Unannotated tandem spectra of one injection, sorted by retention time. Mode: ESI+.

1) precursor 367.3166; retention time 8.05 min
masses = { 367.3162,365.2893,311.3058,348.3204,329.2461,117.0730,107.0860,199.1477,365.3357,105.0606,145.0969,109.0742,147.1186,184.0774,185.1248,294.3088,124.0669,348.2868,95.0535 };
heights = { 100,13,9,8,8,8,7,7,7,6,6,6,6,5,5,5,5,5,4 };

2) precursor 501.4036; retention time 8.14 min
masses = { 354.3348,308.3314,355.3377,309.3303,342.3103 };
heights = { 100,33,20,11,5 };

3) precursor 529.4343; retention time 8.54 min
masses = { 382.3653,336.3589,383.3690,337.3622 };
heights = { 100,33,27,7 };

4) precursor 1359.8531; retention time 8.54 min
masses = { 1359.8400,780.5304,780.5712,754.5647,781.5469,184.0771,738.5161,712.5178,738.5566,835.6858,666.6424,806.5268,806.5598,782.5526,1357.7865,759.5632,812.4764,268.7196,493.2478,806.4760 };
heights = { 100,19,19,16,10,8,7,7,7,7,6,6,6,6,6,5,5,5,5,5 };

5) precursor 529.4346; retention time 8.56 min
masses = { 382.3656,336.3566,383.3663,337.3662,384.3723,382.2782,529.4379 };
heights = { 100,33,30,8,8,5,4 };

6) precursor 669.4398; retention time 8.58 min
masses = { 264.2690,204.0867,186.0778,265.2736,630.6200,252.2579,144.0666,126.0502,138.0520,631.6039,282.2725,630.5580,359.0254,612.6000,168.0628,270.9797,600.5842,204.0388,226.9426,361.0119,138.0310,266.2810,601.6002,331.2020,355.0692,465.2421,200.9492,127.0430,651.6313,139.0585,389.2314,331.8912,200.9177,394.8923,409.3311,135.1168 };
heights = { 100,72,63,34,28,26,21,20,19,15,14,11,10,9,9,9,9,8,8,8,8,8,8,8,8,8,7,7,6,6,5,5,5,5,5,5 };

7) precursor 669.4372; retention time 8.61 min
masses = { 264.2692,204.0865,186.0764,265.2746,144.0651,126.0544,282.2744,630.6226,631.6251,138.0608,252.2672,200.9536,226.9547,283.2703,359.0171,167.0577,239.0933,127.0525,667.4692,612.6002,205.0968,204.0448,303.0216,168.0424,613.6166,145.0653,510.2856,667.4235,168.0619,205.0643,429.0371,631.5850,360.0186,211.1992 };
heights = { 100,43,25,21,15,14,13,12,11,10,9,9,8,7,7,7,6,6,6,6,6,5,5,5,4,4,4,4,4,4,4,4,4,4 };

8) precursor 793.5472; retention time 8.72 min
masses = { 666.4835,542.4906,184.0733,725.5600,667.4807,146.9841,726.5601,543.4879,668.4999,727.5646,185.0766,726.4688,134.9928,544.4678,226.9346,226.9557,229.2069,668.7857,216.9241,597.4619,352.8980,200.9546,393.2798,339.2979,666.2587,605.5425,199.0852,543.3992,337.2819,653.5013,354.3365,313.2718,542.3423,125.0007,354.2432,721.4691 };
heights = { 100,94,74,55,43,38,37,34,19,13,13,11,7,6,6,6,6,6,6,6,6,6,6,6,6,5,5,5,5,5,5,5,5,5,5,5 };

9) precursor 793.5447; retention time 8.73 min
masses = { 666.4825,542.4836,725.5448,543.4872,184.0723,146.9820,667.4823,726.5711,666.3930,185.0796,339.2852,727.5453,542.3672,667.4011,184.0253,668.4335,502.4920,226.9551,666.3212,200.9476,544.4734,503.4553,666.2813,669.4438,725.3798,791.5450,726.4499,735.4923,520.5031,667.2720,218.9212,439.2193,606.5524,303.2219,337.2568,471.8542 };
heights = { 100,81,57,57,50,48,39,27,17,12,10,9,9,9,8,7,7,7,7,7,6,6,6,6,6,6,6,5,5,5,5,5,5,5,4,4 };

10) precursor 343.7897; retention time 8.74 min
masses = { 184.0734,264.2622,341.3517,300.2975,265.2636,283.2630,250.2731,186.0703,256.2649,99.0775,341.2274,160.1265,109.1031,264.1554,341.2623 };
heights = { 100,61,12,12,11,10,8,7,7,6,6,5,5,5,5 };

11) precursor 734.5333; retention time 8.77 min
masses = { 184.0733,454.2927,734.5349,455.2927,185.0775 };
heights = { 100,40,24,14,7 };

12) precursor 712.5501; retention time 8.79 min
masses = { 414.2988,184.0743,339.2698,321.2559,415.3018,340.2772,229.1561,158.0819,510.2799,243.1797,243.2120,215.1780,304.1945,322.2525,211.1481,201.1656,306.2034,257.1980,149.0998,225.1645,666.4933,107.0840,135.1154,332.2216,239.1787,217.1596,252.1608,161.1209,217.2000,147.1161,121.1000,175.1505,203.1424,177.1264,204.1643,229.1867 };
heights = { 100,59,59,37,36,22,21,21,19,17,16,16,15,15,14,13,12,11,11,11,11,10,10,10,9,8,8,8,8,7,7,7,7,7,7,7 };

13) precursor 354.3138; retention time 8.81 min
masses = { 354.3136,184.0729,264.2685,144.0822,124.9994,265.2675,143.0717,156.0754,185.0767,98.9835 };
heights = { 100,21,11,5,3,2,2,2,1,1 };

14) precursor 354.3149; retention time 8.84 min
masses = { 354.3154,184.0733,264.2680,144.0791,125.0015,143.0710,265.2741,185.0743,256.2619,156.0780 };
heights = { 100,20,11,4,3,2,1,1,1,1 };

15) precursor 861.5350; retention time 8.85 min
masses = { 666.4821,725.5582,542.4872,726.5618,667.4857,543.4958,727.5687,544.5027,726.4156,146.9770,667.4183,666.3550,668.4896,104.1056,725.3990,510.2910,226.9484,725.4428,184.0756,413.2348,668.4100,216.9246,417.3449,206.9017,780.5003,597.4920,336.9319,260.0186,338.9273,560.2625,724.5737 };
heights = { 100,89,65,44,38,29,22,14,13,13,12,12,10,9,9,9,8,8,7,7,7,7,6,6,5,5,5,5,5,5,5 };

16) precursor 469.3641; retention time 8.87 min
masses = { 469.3580,337.2601,397.2768,213.1633,200.9545,319.2371,467.0980,454.2935,199.1409,189.0208,467.4129,412.2756,225.1631,210.0955,227.1409,414.2806,119.0280,215.1838,228.1464,413.2641,196.8649,97.0644,145.0933,186.1355,188.1423 };
heights = { 100,67,43,33,32,28,24,23,21,20,19,19,18,17,17,17,15,15,14,14,14,14,14,14,14 };

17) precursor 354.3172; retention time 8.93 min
masses = { 184.0738,264.2692,354.3148,124.9973,185.0753,265.2610,352.2668,144.0785,107.0823,162.0338 };
heights = { 100,73,68,18,11,7,5,4,4,4 };

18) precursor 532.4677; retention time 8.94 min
masses = { 532.4644,200.9518,465.2293,466.2319,162.0559,465.2089,226.9530,494.2957,496.2947,107.0806,236.2268,135.0062,495.2891,421.2401,529.3182 };
heights = { 100,12,3,3,3,3,3,2,2,2,2,2,2,2,2 };

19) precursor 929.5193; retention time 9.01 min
masses = { 725.5583,666.4786,726.5667,542.4841,732.5115,733.5260,146.9832,543.4787,727.5755,667.4489,793.5417,727.5553,476.2869,270.9728,174.9536,362.9273,184.0732,510.2627,726.4851,542.3950,726.4434,577.5097,732.5813,666.4112,512.7471,248.8752,453.7740,544.2421,605.4724,925.6608,104.1015,180.8502 };
heights = { 100,68,66,29,21,15,13,13,12,12,11,11,9,9,7,7,6,6,6,6,6,6,6,6,6,5,5,5,5,5,5,5 };

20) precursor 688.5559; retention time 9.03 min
masses = { 414.2977,184.0733,339.2654,415.3039,340.2658,215.1809,321.2528,211.1475,229.1570,158.0824,243.2133,239.1763,278.1756,217.1610,189.1640,252.1542,244.2115,201.1501,175.1521,187.1458,304.1868,203.1777,318.2114,245.1899,306.2137,238.1471,339.2209,229.1978,149.1326,243.1776,292.1811,198.1235,213.1660,494.2802,147.1152,177.1302 };
heights = { 100,56,38,24,18,17,16,12,11,10,10,8,8,8,7,7,7,7,7,7,6,6,6,6,6,6,6,5,5,5,5,5,5,5,5,5 };

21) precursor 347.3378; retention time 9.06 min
masses = { 347.3369,165.1408,165.1213,291.2735,276.2477,135.0936,166.1505,206.1769,150.1186,108.0697,305.2868,292.2792,277.2522,99.0979,276.1855,260.2320,150.1032,152.1324,221.1849,262.1616 };
heights = { 100,26,20,18,12,6,6,6,5,5,4,4,4,4,4,3,3,3,3,3 };

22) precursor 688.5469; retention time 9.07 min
masses = { 184.0718,414.3005,415.2909,685.4423,339.2585,226.9623,215.1667,297.2180,203.1420,229.1518,216.8898,321.2455,416.2964,158.0804,177.1253,494.2682,200.1259,185.0781,686.4355,215.1909,340.2626,187.1535,510.2696,201.1747,149.1363,418.3187,95.0886,147.0991,163.1431,243.2118,110.1119,161.1349,558.4621,321.2230,243.1699,576.4291 };
heights = { 100,40,20,19,12,11,10,10,8,8,8,8,8,8,8,8,8,7,7,7,7,6,6,6,6,6,6,6,5,5,5,5,5,5,5,5 };

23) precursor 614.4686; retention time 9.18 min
masses = { 546.4843,547.4850,216.9189,544.2599,176.0663,548.4570,226.9561,547.3973,511.2848,284.2575,548.4977,547.3363,510.2715 };
heights = { 100,49,13,11,7,7,6,6,5,5,5,5,4 };

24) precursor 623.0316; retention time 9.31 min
masses = { 623.0338,540.0049,558.0110,477.9810,216.9259,494.2848,475.9840,393.9749,413.9755,226.9510,510.2879,393.9293,287.9475,351.9741,415.9701,455.9767,496.3065,352.9428,510.2582,511.2877,620.4951,331.9464,541.0247,619.4812,540.9893,559.0217,621.4827,225.9967,168.0057,289.9543,395.9599,421.2450,341.2004,289.9342,485.4275,325.2115 };
heights = { 100,67,38,28,25,20,20,19,18,16,15,15,14,13,13,11,11,11,11,10,10,9,9,9,9,9,8,8,8,8,7,7,7,7,7,7 };

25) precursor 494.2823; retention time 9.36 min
masses = { 494.2879,149.0034 };
heights = { 100,5 };

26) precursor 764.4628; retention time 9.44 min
masses = { 158.9657,226.9525,560.4982,476.2708,477.2795,761.5532,561.5081,184.0716,560.4290,146.9812,494.2819,760.5510,226.9076,478.2712,164.9267,218.9135,762.5538 };
heights = { 100,80,30,30,17,15,13,9,9,8,7,6,5,5,4,4,4 };

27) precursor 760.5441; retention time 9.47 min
masses = { 476.2723,184.0738,760.5394,477.2799,158.9668,560.4988,226.9512,216.9172,476.1788,758.5410 };
heights = { 100,56,54,35,12,11,11,8,6,4 };

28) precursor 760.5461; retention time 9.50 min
masses = { 184.0726,476.2712,760.5432,477.2790,226.9523,421.2380,494.2934,476.1478,184.0415,185.0698,158.9641,200.9533,478.2750,476.1982,441.2390,134.0077,742.5181 };
heights = { 100,95,70,30,11,9,9,7,6,6,6,6,6,6,6,5,5 };

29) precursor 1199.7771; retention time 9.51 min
masses = { 1199.7761,1197.7339,725.5379,510.2462,1197.6595,226.9561,563.2291,1197.6064 };
heights = { 100,3,3,2,2,2,2,2 };

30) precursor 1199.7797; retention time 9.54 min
masses = { 1199.7786,1197.7583,1197.8120,725.5583,422.8735,1197.6941,732.4209,731.4003,226.9414,916.8789,1088.4996,619.2733 };
heights = { 100,6,3,3,3,3,3,3,3,2,2,2 };

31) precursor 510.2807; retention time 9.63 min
masses = { 510.2796,256.2614,203.1817,508.5766,190.9694 };
heights = { 100,4,3,3,3 };

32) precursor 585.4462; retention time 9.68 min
masses = { 585.4466,529.3807,200.9542,244.9790,176.0670,216.9222,158.9672,332.2769,164.9163,304.2044,530.3922,191.0225,331.1884,422.1257,564.5474 };
heights = { 100,11,9,9,7,6,6,5,5,5,5,4,4,4,4 };

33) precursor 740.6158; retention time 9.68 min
masses = { 672.6263,673.6270,674.6239,200.9474,146.9809,226.9514,673.5257,738.5950,672.4757,135.0018,216.9230 };
heights = { 100,48,12,9,9,6,6,5,5,5,4 };

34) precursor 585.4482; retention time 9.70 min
masses = { 585.4493,200.9468,529.3768,176.0683,583.4673,176.0479,226.9323,421.2324,331.2092,529.2997,135.0023,146.9816,158.9579,331.1713,486.3635,243.9545 };
heights = { 100,13,12,11,10,10,8,8,7,6,6,6,6,6,5,5 };

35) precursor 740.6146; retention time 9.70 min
masses = { 672.6228,673.6274,674.5996,674.6355,270.9734,226.9340,673.4990,158.9615,454.2908,200.9545,738.5896,336.9224 };
heights = { 100,39,11,8,7,5,5,5,5,5,4,4 };

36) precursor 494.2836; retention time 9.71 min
masses = { 494.2843,491.2995,267.1286,162.0519,365.1839,140.9795,492.3756 };
heights = { 100,3,3,3,3,3,3 };

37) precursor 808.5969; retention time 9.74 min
masses = { 672.6312,673.6227,226.9499,200.9548,146.9877,135.0040,270.9741,158.9661,218.9086,494.2847,216.9194,747.4800,672.5050,674.6119,666.4923,623.5054,352.8986,336.9001,544.2689,806.5424,230.9552,244.9686,511.2916,264.2578,538.4558,312.0106,624.4742,625.4769,434.8340,283.0865,385.2317,404.8264 };
heights = { 100,37,24,14,14,12,12,11,9,8,8,7,7,7,7,6,6,6,5,5,5,5,5,5,5,5,5,5,4,4,4,4 };

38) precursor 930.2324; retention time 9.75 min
masses = { 930.2307,226.9505,216.9254,725.5460,666.4833,158.9632,726.5591,667.4751,542.4952,200.9553,726.5179,672.6564,421.2312,146.9831,510.2883,355.0653,226.9078,270.9818,357.0580,421.2092,666.3699,430.8842,420.8858,666.4067,727.5807,208.8841,357.0322,454.8476,494.2927,543.5237,136.0079,898.7470,299.0539,631.2668,355.0237,356.0855 };
heights = { 100,41,28,24,21,15,14,10,10,9,9,9,9,8,8,8,7,7,7,7,7,6,6,6,6,6,5,5,5,5,5,5,5,5,5,5 };

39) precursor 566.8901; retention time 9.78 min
masses = { 226.9520,158.9636,510.2812,284.2812,311.2986,511.2856,226.9075,281.3059,159.9776,175.1066,228.9533,264.2495,238.9524,565.3307 };
heights = { 100,70,26,6,6,5,5,5,4,4,4,4,4,4 };

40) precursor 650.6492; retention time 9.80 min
masses = { 264.2682,265.2718,282.2783,264.2156,244.9752,511.2958,226.9518,252.2691,283.2860,265.2251 };
heights = { 100,24,14,10,7,7,6,4,4,4 };

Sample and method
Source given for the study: animalia
Instrument: maXis
Preparation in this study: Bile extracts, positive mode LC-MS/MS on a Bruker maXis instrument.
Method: positive mode LC-MS/MS, maXis
Material: bile
Project: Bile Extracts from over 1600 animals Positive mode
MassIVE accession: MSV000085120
